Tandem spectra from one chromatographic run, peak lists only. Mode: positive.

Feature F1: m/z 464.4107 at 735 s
<peaks>
200.165:100
168.139:60
432.383:8
136.112:8
119.086:7
154.123:5
81.070:4
91.055:3
109.102:3
151.113:3
</peaks>

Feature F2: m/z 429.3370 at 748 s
<peaks>
399.327:100
219.175:94
429.339:52
411.327:48
95.086:48
109.101:45
191.179:38
149.133:34
135.117:31
147.117:30
121.101:28
203.180:27
189.164:24
175.148:24
107.086:24
161.133:23
123.117:23
163.148:22
119.086:21
81.070:21
397.311:20
133.101:20
209.154:19
215.180:19
243.211:19
201.164:18
177.164:15
177.128:15
217.195:14
159.117:14
173.133:13
93.070:12
205.195:12
105.070:12
165.127:11
187.148:11
</peaks>

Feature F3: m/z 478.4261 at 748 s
<peaks>
214.181:100
182.154:77
446.399:7
81.069:5
135.117:3
95.086:2
164.143:2
84.080:2
</peaks>

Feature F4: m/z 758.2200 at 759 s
<peaks>
299.062:100
359.029:43
91.057:41
167.056:40
239.095:25
225.043:19
344.977:18
149.045:16
415.037:15
355.071:14
285.009:13
281.052:12
429.090:9
221.085:7
503.107:6
342.998:5
283.031:5
447.350:2
</peaks>

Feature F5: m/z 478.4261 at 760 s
<peaks>
186.149:100
154.123:56
109.101:10
446.400:4
137.096:4
95.086:3
119.086:2
81.070:2
429.371:2
</peaks>

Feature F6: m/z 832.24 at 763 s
<peaks>
355.071:100
299.062:89
91.058:56
239.095:54
285.010:40
167.056:32
359.030:28
225.043:22
149.045:13
221.085:13
344.978:12
373.082:10
415.037:10
281.050:10
429.089:8
303.021:6
268.978:6
283.030:6
418.995:6
355.115:3
447.348:3
114.074:2
341.017:2
</peaks>

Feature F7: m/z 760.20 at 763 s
<peaks>
355.071:100
299.062:92
91.058:75
285.010:67
359.029:50
225.043:45
223.064:39
167.056:22
429.089:21
371.102:21
281.051:11
373.082:10
301.060:9
227.022:9
268.978:9
149.045:9
300.061:7
283.030:7
303.020:7
239.095:6
447.348:6
361.027:5
297.083:5
186.150:5
341.019:5
114.074:5
342.998:4
266.999:4
360.030:3
445.123:3
344.978:3
</peaks>

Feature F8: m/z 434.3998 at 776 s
<peaks>
136.112:100
119.086:77
168.139:46
93.070:38
151.112:36
91.054:21
402.372:8
284.295:8
138.128:4
110.097:4
109.065:2
</peaks>

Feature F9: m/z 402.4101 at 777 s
<peaks>
402.410:100
119.086:23
136.112:6
91.055:3
93.070:2
95.086:2
284.294:2
109.101:1
81.070:1
123.117:1
</peaks>

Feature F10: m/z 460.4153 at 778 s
<peaks>
136.112:100
119.086:77
168.139:42
93.070:33
151.112:32
91.054:21
428.390:7
138.128:4
110.097:4
95.085:3
81.070:3
109.065:3
117.070:3
108.081:2
125.096:2
336.326:2
</peaks>

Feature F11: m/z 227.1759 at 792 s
<peaks>
100.112:100
227.176:44
209.165:30
84.960:5
83.086:5
163.001:2
</peaks>

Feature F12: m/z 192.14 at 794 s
<peaks>
119.049:100
192.139:85
128.019:11
100.076:7
123.964:3
91.054:2
</peaks>

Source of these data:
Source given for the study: environmental samples
MS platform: Q Exactive
Setting: coral reef, Moorea
Extract: solid-phase extraction (PPL)
Material: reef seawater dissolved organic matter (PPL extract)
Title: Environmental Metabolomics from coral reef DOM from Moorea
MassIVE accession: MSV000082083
